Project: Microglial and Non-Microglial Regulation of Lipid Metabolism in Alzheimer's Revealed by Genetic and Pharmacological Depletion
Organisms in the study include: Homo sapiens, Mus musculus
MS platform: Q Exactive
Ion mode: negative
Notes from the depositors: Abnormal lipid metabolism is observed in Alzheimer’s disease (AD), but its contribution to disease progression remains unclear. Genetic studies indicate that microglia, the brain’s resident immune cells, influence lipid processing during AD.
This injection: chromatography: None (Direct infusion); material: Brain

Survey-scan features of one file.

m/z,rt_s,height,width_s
793.554,214,1.0e5,8
821.465,214,8.2e4,12
798.554,215,3.8e5,5
904.926,215,9.1e4,18
832.498,215,1.1e5,8
776.477,215,8.4e4,13
845.542,216,9.7e4,19
921.612,216,9.0e4,18
772.581,216,8.9e4,6
795.531,216,8.8e4,15
874.603,217,8.8e4,4
848.650,217,1.8e5,14
659.516,218,1.1e5,5
643.444,218,1.1e5,9
858.924,218,9.0e4,4
855.519,219,1.2e5,16
780.512,219,2.2e5,3
946.577,219,9.7e4,20
746.408,219,8.1e4,5
838.632,220,1.4e5,12
878.517,220,9.6e4,5
597.426,220,8.1e4,6
560.452,221,8.9e4,5
760.581,221,8.5e4,9
936.915,221,8.9e4,19
847.502,222,8.7e4,8
918.830,222,8.2e4,10
849.593,222,7.9e4,13
793.555,222,1.2e5,8
604.947,222,9.7e4,7
680.507,222,9.5e4,10
810.596,222,9.2e4,21
500.252,222,8.0e4,12
776.938,223,1.1e5,23
709.453,223,1.1e5,16
754.512,223,9.9e4,13
501.278,224,9.7e4,18
879.497,224,8.3e4,9
579.445,225,9.9e4,15
898.484,225,8.4e4,6
641.524,226,9.5e4,5
730.562,226,9.3e4,10
625.941,226,8.8e4,4
851.492,226,7.9e4,14
787.525,226,4.0e5,12
832.498,226,8.8e4,9
676.945,227,8.6e4,5
772.581,227,8.2e4,4
904.513,228,1.0e5,25
809.561,228,8.3e4,8
793.555,228,1.1e5,6
577.259,229,1.4e5,7
946.577,229,1.1e5,7
776.555,229,3.2e5,31
746.407,230,1.1e5,7
833.514,230,8.5e4,8
726.942,231,1.1e5,26
650.400,231,8.0e4,8
709.453,231,1.1e5,5
715.562,232,9.8e4,7
793.554,233,1.1e5,5
818.579,233,1.0e5,10
795.531,233,9.0e4,13
606.886,233,7.9e4,6
792.565,234,1.0e5,8
808.927,234,1.2e5,17
758.931,235,1.0e5,5
746.555,235,9.5e4,4
834.602,236,1.3e5,4
604.513,236,1.0e5,4
772.580,236,9.5e4,7
769.498,236,9.1e4,13
800.561,237,1.0e5,17
659.516,237,9.3e4,16
851.492,237,8.1e4,5
693.441,237,7.9e4,3
768.953,238,9.7e4,22
904.926,238,1.1e5,13
776.495,239,8.5e4,7
